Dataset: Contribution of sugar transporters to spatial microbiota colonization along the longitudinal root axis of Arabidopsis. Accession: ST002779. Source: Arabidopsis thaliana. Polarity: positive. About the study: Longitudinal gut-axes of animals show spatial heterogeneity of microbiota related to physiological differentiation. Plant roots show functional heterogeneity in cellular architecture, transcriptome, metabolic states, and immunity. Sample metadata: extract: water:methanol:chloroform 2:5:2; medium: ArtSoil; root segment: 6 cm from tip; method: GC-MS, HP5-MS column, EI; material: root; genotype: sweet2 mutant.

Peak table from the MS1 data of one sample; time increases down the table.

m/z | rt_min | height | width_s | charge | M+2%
199.1 | 23.51 | 2.4e3 | 2 | - | -
158.0 | 23.51 | 2.4e3 | 3 | - | -
137.1 | 23.51 | 2.0e3 | 3 | - | -
228.1 | 23.51 | 1.6e3 | 2 | - | -
97.1 | 23.52 | 6.1e3 | 3 | - | -
91.0 | 23.52 | 4.8e3 | 3 | - | -
93.0 | 23.52 | 4.3e3 | 2 | - | -
379.3 | 23.52 | 4.3e3 | 2 | - | -
121.0 | 23.52 | 4.1e3 | 3 | - | -
139.1 | 23.52 | 4.1e3 | 2 | - | -
351.3 | 23.52 | 3.8e3 | 2 | - | -
67.0 | 23.52 | 3.5e3 | 3 | - | -
130.0 | 23.52 | 3.4e3 | 3 | - | -
215.2 | 23.52 | 3.2e3 | 2 | 1 | -
173.1 | 23.52 | 2.7e3 | 2 | - | -
211.1 | 23.52 | 2.6e3 | 3 | - | -
372.2 | 23.52 | 2.4e3 | 2 | 1 | 17
146.1 | 23.52 | 2.2e3 | 1 | - | -
171.0 | 23.52 | 1.9e3 | 2 | - | -
155.0 | 23.52 | 1.8e3 | 3 | - | -
185.0 | 23.52 | 1.8e3 | 2 | - | -
151.0 | 23.52 | 1.7e3 | 7 | - | -
169.0 | 23.52 | 1.6e3 | 3 | - | -
214.1 | 23.52 | 1.5e3 | 2 | - | -
144.0 | 23.52 | 1.3e3 | 2 | - | -
94.0 | 23.52 | 1.3e3 | 2 | - | -
394.4 | 23.52 | 1.0e4 | 2 | 1 | 9
159.1 | 23.52 | 6.7e3 | 2 | - | -
145.1 | 23.52 | 5.7e3 | 2 | - | -
105.0 | 23.52 | 5.0e3 | 2 | - | -
213.1 | 23.52 | 4.0e3 | 2 | - | -
143.0 | 23.52 | 3.4e3 | 3 | - | -
157.0 | 23.52 | 2.9e3 | 2 | - | -
123.0 | 23.52 | 2.6e3 | 3 | - | -
189.0 | 23.52 | 2.5e3 | 3 | - | -
354.3 | 23.52 | 2.4e3 | 2 | - | -
239.1 | 23.52 | 2.3e3 | 7 | - | -
187.0 | 23.52 | 1.9e3 | 2 | - | -
344.1 | 23.52 | 1.9e3 | 3 | - | -
201.1 | 23.52 | 1.8e3 | 2 | - | -
295.1 | 23.52 | 1.7e3 | 2 | - | -
229.1 | 23.52 | 1.5e3 | 2 | - | -
108.0 | 23.52 | 1.4e3 | 2 | - | -
227.1 | 23.52 | 1.3e3 | 2 | - | -
484.4 | 23.52 | 9.6e3 | 2 | 1 | 14
243.1 | 23.52 | 1.9e3 | 3 | - | -
352.3 | 23.52 | 1.9e3 | 2 | - | -
241.1 | 23.52 | 1.8e3 | 2 | - | -
160.0 | 23.52 | 1.7e3 | 2 | - | -
469.3 | 23.52 | 1.4e3 | 2 | - | -
175.9 | 23.52 | 1.4e3 | 27 | - | -
110.0 | 23.53 | 1.4e3 | 3 | - | -
380.3 | 23.53 | 1.3e3 | 2 | 1 | -
330.0 | 23.53 | 1.4e3 | 2 | - | -
270.0 | 23.67 | 1.3e3 | 5 | - | -
117.0 | 23.67 | 4.5e3 | 3 | - | -
189.0 | 23.67 | 2.5e3 | 3 | - | -
319.1 | 23.67 | 2.2e3 | 2 | - | -
157.0 | 23.67 | 2.0e3 | 4 | - | -
143.0 | 23.67 | 1.8e3 | 3 | - | -
203.0 | 23.67 | 1.7e3 | 3 | - | -
129.0 | 23.67 | 6.4e3 | 3 | - | -
169.0 | 23.67 | 5.6e3 | 2 | - | -
243.1 | 23.67 | 4.8e3 | 2 | - | -
320.1 | 23.67 | 2.8e3 | 2 | - | -
305.1 | 23.67 | 2.6e3 | 2 | - | -
233.1 | 23.67 | 2.3e3 | 2 | - | -
262.1 | 23.67 | 2.3e3 | 2 | - | -
306.1 | 23.67 | 2.1e3 | 2 | - | -
231.0 | 23.67 | 1.9e3 | 2 | - | -
260.0 | 23.67 | 1.6e3 | 2 | - | -
103.9 | 23.67 | 1.6e3 | 5 | - | -
229.1 | 23.67 | 1.6e3 | 3 | - | -
334.1 | 23.67 | 1.5e3 | 2 | - | -
170.0 | 23.67 | 1.3e3 | 2 | - | -
321.1 | 23.68 | 1.1e4 | 2 | 1 | 17
394.1 | 23.68 | 1.1e4 | 2 | 1 | 9
218.1 | 23.68 | 7.4e3 | 3 | - | -
232.0 | 23.68 | 7.0e3 | 2 | - | -
103.0 | 23.68 | 6.8e3 | 3 | - | -
362.1 | 23.68 | 5.4e3 | 2 | - | -
271.1 | 23.68 | 4.5e3 | 2 | 1 | 18
204.0 | 23.68 | 4.0e3 | 3 | - | -
205.0 | 23.68 | 3.4e3 | 4 | - | -
363.1 | 23.68 | 2.2e3 | 2 | 1 | -
245.1 | 23.68 | 1.9e3 | 2 | - | -
257.0 | 23.68 | 1.6e3 | 3 | - | -
216.0 | 23.68 | 1.6e3 | 2 | - | -
219.0 | 23.68 | 3.4e3 | 3 | 1 | -
333.0 | 23.68 | 1.8e3 | 4 | - | -
244.0 | 23.68 | 1.6e3 | 2 | - | -
304.1 | 23.68 | 1.5e3 | 2 | - | -
406.0 | 23.68 | 1.3e3 | 36 | - | -
369.1 | 23.70 | 1.7e3 | 2 | 1 | -
295.1 | 23.70 | 3.0e3 | 3 | - | -
221.1 | 23.70 | 1.1e4 | 3 | 1 | 23
355.1 | 23.70 | 1.0e4 | 3 | 1 | 23
429.1 | 23.70 | 7.1e3 | 3 | 1 | 28
295.0 | 23.70 | 2.9e3 | 3 | - | -
503.1 | 23.71 | 2.3e3 | 3 | 1 | -
415.0 | 23.71 | 1.6e3 | 4 | - | -
400.9 | 23.71 | 1.3e3 | 4 | - | -
61.0 | 23.91 | 1.6e3 | 5 | - | -
108.1 | 23.92 | 5.5e3 | 2 | - | -
204.1 | 23.92 | 3.3e3 | 3 | - | -
68.0 | 23.92 | 2.0e3 | 2 | - | -
84.1 | 23.92 | 1.9e3 | 3 | - | -
250.1 | 23.92 | 1.9e3 | 3 | - | -
242.1 | 23.92 | 1.4e3 | 2 | - | -
146.1 | 23.92 | 9.6e3 | 2 | - | -
157.1 | 23.92 | 8.4e3 | 2 | - | -
117.0 | 23.92 | 8.3e3 | 3 | - | -
355.2 | 23.92 | 7.8e3 | 2 | - | -
137.1 | 23.92 | 7.3e3 | 2 | - | -
171.1 | 23.92 | 6.2e3 | 2 | - | -
132.1 | 23.92 | 6.1e3 | 3 | - | -
125.1 | 23.92 | 5.7e3 | 2 | - | -
99.1 | 23.92 | 5.5e3 | 2 | 1 | -
214.1 | 23.92 | 5.3e3 | 2 | - | -
136.1 | 23.92 | 5.1e3 | 2 | - | -
245.2 | 23.92 | 5.0e3 | 2 | 1 | -
197.1 | 23.92 | 4.7e3 | 3 | - | -
94.0 | 23.92 | 4.2e3 | 2 | - | -
156.0 | 23.92 | 4.2e3 | 3 | - | -
110.1 | 23.92 | 4.1e3 | 2 | - | -
205.1 | 23.92 | 3.9e3 | 3 | - | -
169.1 | 23.92 | 3.9e3 | 3 | - | -
273.2 | 23.92 | 3.8e3 | 2 | - | -
92.0 | 23.92 | 3.7e3 | 2 | - | -
302.3 | 23.92 | 3.7e3 | 2 | - | -
235.2 | 23.92 | 3.5e3 | 2 | 1 | 19
196.1 | 23.92 | 3.4e3 | 2 | - | -
172.1 | 23.92 | 3.4e3 | 2 | - | -
233.2 | 23.92 | 3.4e3 | 2 | - | -
395.4 | 23.92 | 3.3e3 | 2 | - | -
216.1 | 23.92 | 3.0e3 | 2 | - | -
142.0 | 23.92 | 3.0e3 | 2 | - | -
367.3 | 23.92 | 2.6e3 | 2 | - | -
70.1 | 23.92 | 2.4e3 | 4 | - | -
104.0 | 23.92 | 2.3e3 | 3 | - | -
190.1 | 23.92 | 2.3e3 | 3 | - | -
211.0 | 23.92 | 2.2e3 | 3 | - | -
153.1 | 23.92 | 2.1e3 | 2 | - | -
315.0 | 23.92 | 2.1e3 | 5 | - | -
188.1 | 23.92 | 2.0e3 | 2 | - | -
289.2 | 23.92 | 1.9e3 | 2 | - | -
239.0 | 23.92 | 1.9e3 | 3 | - | -
138.1 | 23.92 | 1.9e3 | 2 | - | -
167.0 | 23.92 | 1.8e3 | 3 | - | -
154.0 | 23.92 | 1.6e3 | 5 | - | -
170.0 | 23.92 | 1.5e3 | 2 | - | -
198.1 | 23.92 | 1.5e3 | 3 | - | -
370.3 | 23.92 | 1.3e3 | 2 | - | -
111.1 | 23.92 | 1.1e4 | 2 | 1 | 26
123.1 | 23.92 | 1.1e4 | 2 | 1 | -
203.1 | 23.92 | 1.1e4 | 2 | - | -
175.1 | 23.92 | 1.0e4 | 2 | - | -
83.1 | 23.92 | 9.6e3 | 2 | - | -
215.2 | 23.92 | 9.5e3 | 2 | - | -
189.1 | 23.92 | 8.9e3 | 2 | - | -
67.0 | 23.92 | 8.6e3 | 2 | - | -
155.1 | 23.92 | 8.3e3 | 2 | - | -
329.2 | 23.92 | 7.8e3 | 2 | 1 | -
199.1 | 23.92 | 6.9e3 | 2 | - | -
303.3 | 23.92 | 6.8e3 | 2 | 1 | 13
201.1 | 23.92 | 6.7e3 | 2 | - | -
106.0 | 23.92 | 6.4e3 | 2 | - | -
261.2 | 23.92 | 6.3e3 | 2 | 1 | 12
247.2 | 23.92 | 5.9e3 | 2 | 1 | -
162.1 | 23.92 | 5.8e3 | 2 | - | -
122.1 | 23.92 | 5.7e3 | 2 | - | -
185.1 | 23.92 | 5.6e3 | 2 | - | -
144.1 | 23.92 | 5.5e3 | 2 | - | -
229.1 | 23.92 | 5.3e3 | 2 | - | -
187.1 | 23.92 | 5.2e3 | 2 | - | -
174.1 | 23.92 | 4.8e3 | 2 | - | -
221.1 | 23.92 | 4.4e3 | 3 | - | -
179.0 | 23.92 | 4.4e3 | 3 | - | -
368.3 | 23.92 | 4.3e3 | 2 | 1 | -
181.0 | 23.92 | 4.2e3 | 2 | - | -
287.2 | 23.92 | 4.2e3 | 2 | - | -
228.1 | 23.92 | 4.0e3 | 2 | - | -
274.2 | 23.92 | 3.8e3 | 2 | - | -
288.2 | 23.92 | 3.7e3 | 2 | - | -
231.2 | 23.92 | 3.7e3 | 2 | - | -
139.1 | 23.92 | 3.3e3 | 2 | 1 | -
200.1 | 23.92 | 3.3e3 | 2 | - | -
234.2 | 23.92 | 3.0e3 | 2 | - | -
101.0 | 23.92 | 2.7e3 | 3 | - | -
116.0 | 23.92 | 2.6e3 | 3 | - | -
484.4 | 23.92 | 2.6e3 | 2 | - | -
176.1 | 23.92 | 2.6e3 | 2 | - | -
182.1 | 23.92 | 2.3e3 | 2 | - | -
301.2 | 23.92 | 2.2e3 | 2 | - | -
186.1 | 23.92 | 2.2e3 | 3 | - | -
353.3 | 23.92 | 2.2e3 | 2 | - | -
80.0 | 23.92 | 2.1e3 | 4 | - | -
345.2 | 23.92 | 2.0e3 | 2 | - | -
168.0 | 23.92 | 1.9e3 | 3 | - | -
243.1 | 23.92 | 1.8e3 | 3 | - | -
